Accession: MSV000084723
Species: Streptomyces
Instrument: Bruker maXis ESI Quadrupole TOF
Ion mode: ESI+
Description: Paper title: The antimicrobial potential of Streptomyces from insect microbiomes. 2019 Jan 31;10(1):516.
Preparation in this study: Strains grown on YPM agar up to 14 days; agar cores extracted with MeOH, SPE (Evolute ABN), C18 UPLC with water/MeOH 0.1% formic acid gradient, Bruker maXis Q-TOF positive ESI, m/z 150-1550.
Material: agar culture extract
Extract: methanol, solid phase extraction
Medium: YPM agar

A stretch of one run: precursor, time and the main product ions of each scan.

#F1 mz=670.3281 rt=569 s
412.196 0.14; 413.195 0.02; 465.210 0.02; 573.277 0.07; 670.330 1.00

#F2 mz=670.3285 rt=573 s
412.196 0.16; 573.279 0.07; 574.277 0.05; 670.330 1.00

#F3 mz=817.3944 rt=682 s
799.384 0.05; 815.387 0.03; 817.399 1.00

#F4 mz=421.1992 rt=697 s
418.195 0.66; 418.694 0.25; 421.199 1.00

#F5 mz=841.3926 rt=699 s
158.965 0.06; 320.136 0.05; 634.260 0.14; 675.288 0.05; 690.297 0.17; 691.299 0.07; 692.311 0.13; 693.311 0.07;
823.386 0.25; 824.388 0.20; 825.399 0.05; 841.396 1.00

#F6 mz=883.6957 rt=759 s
200.954 0.11; 226.953 0.07; 881.706 0.33; 883.702 1.00

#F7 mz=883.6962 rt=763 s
226.950 0.07; 772.667 0.04; 881.706 0.23; 883.701 1.00

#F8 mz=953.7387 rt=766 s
179.003 0.05; 277.148 0.07; 297.298 0.05; 505.306 0.06; 953.745 1.00

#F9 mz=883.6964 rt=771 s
200.954 0.05; 226.953 0.03; 411.185 0.06; 881.704 0.29; 883.701 1.00

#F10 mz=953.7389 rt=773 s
200.952 0.06; 297.296 0.06; 301.210 0.02; 445.333 0.04; 446.333 0.03; 953.745 1.00

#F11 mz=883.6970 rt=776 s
226.953 0.04; 336.927 0.03; 649.215 0.03; 689.242 0.03; 690.245 0.02; 767.287 0.03; 768.291 0.03; 771.667 0.03;
807.318 0.03; 881.704 0.31; 883.700 1.00

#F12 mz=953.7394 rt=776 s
226.952 0.04; 253.022 0.02; 267.037 0.03; 297.298 0.04; 298.303 0.03; 311.314 0.03; 529.427 0.03; 953.745 1.00

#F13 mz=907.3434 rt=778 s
158.966 0.03; 200.952 0.03; 221.086 0.02; 226.953 0.05; 907.349 1.00

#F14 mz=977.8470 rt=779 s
158.965 0.03; 200.952 0.04; 226.953 0.07; 907.345 0.07; 908.353 0.04; 938.868 0.04; 939.857 0.04; 977.853 1.00

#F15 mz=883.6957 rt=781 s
200.954 0.03; 226.952 0.03; 881.616 0.04; 881.705 0.29; 883.701 1.00

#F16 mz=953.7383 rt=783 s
158.965 0.03; 179.004 0.02; 200.952 0.03; 226.950 0.03; 267.036 0.02; 297.296 0.05; 312.315 0.03; 315.306 0.02;
445.337 0.02; 529.425 0.02; 530.427 0.03; 698.612 0.02; 951.818 0.02; 953.744 1.00

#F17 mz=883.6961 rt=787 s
158.965 0.02; 200.954 0.02; 226.951 0.03; 336.928 0.02; 413.267 0.01; 783.688 0.02; 881.705 0.29; 881.873 0.02;
883.700 1.00

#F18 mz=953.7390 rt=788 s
179.001 0.03; 193.054 0.02; 200.954 0.01; 226.952 0.02; 297.296 0.03; 298.297 0.01; 311.313 0.02; 315.306 0.01;
329.319 0.01; 529.427 0.02; 530.431 0.03; 950.823 0.01; 951.726 0.02; 953.744 1.00

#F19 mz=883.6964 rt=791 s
158.967 0.02; 200.953 0.03; 226.954 0.03; 336.930 0.02; 519.391 0.02; 783.686 0.03; 881.703 0.35; 883.700 1.00

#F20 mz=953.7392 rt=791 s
179.002 0.02; 200.953 0.01; 226.952 0.03; 277.152 0.01; 297.297 0.03; 311.313 0.02; 315.309 0.02; 445.330 0.02;
446.341 0.01; 519.315 0.01; 529.425 0.02; 530.431 0.02; 949.820 0.01; 953.744 1.00

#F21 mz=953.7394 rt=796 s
179.004 0.02; 200.952 0.04; 226.951 0.04; 297.299 0.03; 298.300 0.02; 311.312 0.02; 315.308 0.02; 431.283 0.01;
445.335 0.02; 446.334 0.02; 529.429 0.01; 530.429 0.03; 546.864 0.01; 601.481 0.01; 698.618 0.01; 949.828 0.02;
951.829 0.01; 953.744 1.00

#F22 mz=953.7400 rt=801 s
158.966 0.02; 179.003 0.02; 193.054 0.01; 200.953 0.02; 226.952 0.01; 277.146 0.01; 297.297 0.02; 298.301 0.02;
311.313 0.02; 431.280 0.01; 529.423 0.01; 530.431 0.02; 531.422 0.01; 698.616 0.01; 699.614 0.01; 950.831 0.01;
953.744 1.00

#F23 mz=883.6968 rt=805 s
158.965 0.02; 200.954 0.03; 226.953 0.02; 311.316 0.01; 783.686 0.03; 881.703 0.36; 883.701 1.00

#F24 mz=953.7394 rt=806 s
158.967 0.01; 171.154 0.01; 179.004 0.01; 200.952 0.02; 226.953 0.02; 277.149 0.01; 297.298 0.04; 298.301 0.01;
311.313 0.02; 312.315 0.01; 445.336 0.01; 446.336 0.01; 447.332 0.01; 529.431 0.01; 530.428 0.01; 531.429 0.01;
548.436 0.01; 950.831 0.01; 953.745 1.00

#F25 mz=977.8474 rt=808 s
179.002 0.02; 200.952 0.03; 226.952 0.04; 937.858 0.03; 938.861 0.05; 939.858 0.02; 975.841 0.02; 977.854 1.00

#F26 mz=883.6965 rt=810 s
158.965 0.01; 179.001 0.01; 200.953 0.02; 226.952 0.02; 519.387 0.01; 520.390 0.01; 783.687 0.02; 881.706 0.30;
883.701 1.00

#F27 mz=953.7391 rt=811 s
193.056 0.01; 200.953 0.02; 226.951 0.03; 253.019 0.01; 277.145 0.01; 297.297 0.02; 298.298 0.02; 311.312 0.01;
312.316 0.01; 315.308 0.02; 445.334 0.02; 529.430 0.03; 530.430 0.01; 546.864 0.01; 697.612 0.02; 951.820 0.01;
953.744 1.00

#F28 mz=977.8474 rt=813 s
158.965 0.03; 179.004 0.02; 200.956 0.02; 226.952 0.02; 937.864 0.03; 938.861 0.06; 939.860 0.03; 977.852 1.00

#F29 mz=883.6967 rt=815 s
158.967 0.02; 179.002 0.01; 200.954 0.02; 226.953 0.02; 529.426 0.02; 530.421 0.01; 881.704 0.27; 883.700 1.00

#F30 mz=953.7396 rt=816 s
158.967 0.02; 193.054 0.01; 226.952 0.02; 263.097 0.01; 267.037 0.01; 297.297 0.04; 298.296 0.03; 311.310 0.02;
312.314 0.01; 381.390 0.01; 431.277 0.01; 445.332 0.02; 447.340 0.01; 529.425 0.02; 530.432 0.01; 698.620 0.01;
949.829 0.01; 951.827 0.01; 951.875 0.01; 953.743 1.00

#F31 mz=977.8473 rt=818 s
179.001 0.02; 200.953 0.03; 226.951 0.03; 504.876 0.02; 937.856 0.03; 938.863 0.07; 939.865 0.02; 973.715 0.02;
977.853 1.00

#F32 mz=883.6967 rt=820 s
193.055 0.01; 200.954 0.01; 226.950 0.04; 520.391 0.02; 771.663 0.01; 772.671 0.02; 783.687 0.02; 881.704 0.29;
883.700 1.00

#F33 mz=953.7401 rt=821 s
179.002 0.02; 193.054 0.02; 200.953 0.03; 226.952 0.03; 237.081 0.02; 267.034 0.01; 297.297 0.02; 311.314 0.02;
312.312 0.01; 315.306 0.01; 432.277 0.01; 445.334 0.02; 529.430 0.01; 530.428 0.02; 531.419 0.01; 697.616 0.01;
949.820 0.01; 950.823 0.01; 953.744 1.00

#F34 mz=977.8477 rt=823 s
158.966 0.02; 179.003 0.02; 200.953 0.02; 226.950 0.04; 937.862 0.04; 938.862 0.03; 939.860 0.04; 940.867 0.02;
977.851 1.00

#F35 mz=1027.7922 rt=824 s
200.952 0.07; 226.952 0.11; 297.297 0.09; 311.315 0.05; 1023.861 0.05; 1025.803 0.68; 1027.799 1.00

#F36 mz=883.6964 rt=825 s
200.953 0.02; 226.953 0.03; 546.858 0.01; 771.670 0.01; 783.683 0.01; 881.703 0.32; 883.700 1.00

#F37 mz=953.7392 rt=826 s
158.965 0.01; 179.002 0.02; 193.056 0.02; 200.953 0.01; 226.952 0.03; 251.273 0.01; 253.019 0.01; 297.298 0.02;
298.300 0.02; 311.312 0.02; 315.308 0.01; 431.280 0.01; 445.332 0.01; 446.333 0.01; 529.427 0.02; 531.426 0.01;
601.486 0.01; 614.850 0.01; 770.672 0.01; 949.820 0.01; 950.827 0.01; 951.821 0.01; 953.743 1.00

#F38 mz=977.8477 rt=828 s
174.953 0.01; 200.952 0.02; 226.951 0.04; 938.864 0.05; 939.862 0.02; 940.864 0.02; 941.861 0.02; 977.851 1.00

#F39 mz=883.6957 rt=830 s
193.054 0.02; 200.954 0.02; 226.951 0.03; 478.880 0.01; 504.880 0.01; 519.388 0.01; 546.863 0.01; 772.673 0.02;
783.685 0.02; 881.705 0.28; 883.700 1.00

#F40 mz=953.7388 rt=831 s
193.055 0.01; 200.952 0.02; 226.954 0.03; 253.018 0.01; 277.149 0.01; 278.146 0.01; 297.297 0.03; 298.299 0.01;
311.312 0.03; 316.314 0.01; 381.392 0.02; 445.335 0.01; 529.429 0.03; 697.610 0.01; 949.823 0.02; 950.820 0.02;
951.737 0.01; 951.817 0.01; 953.743 1.00
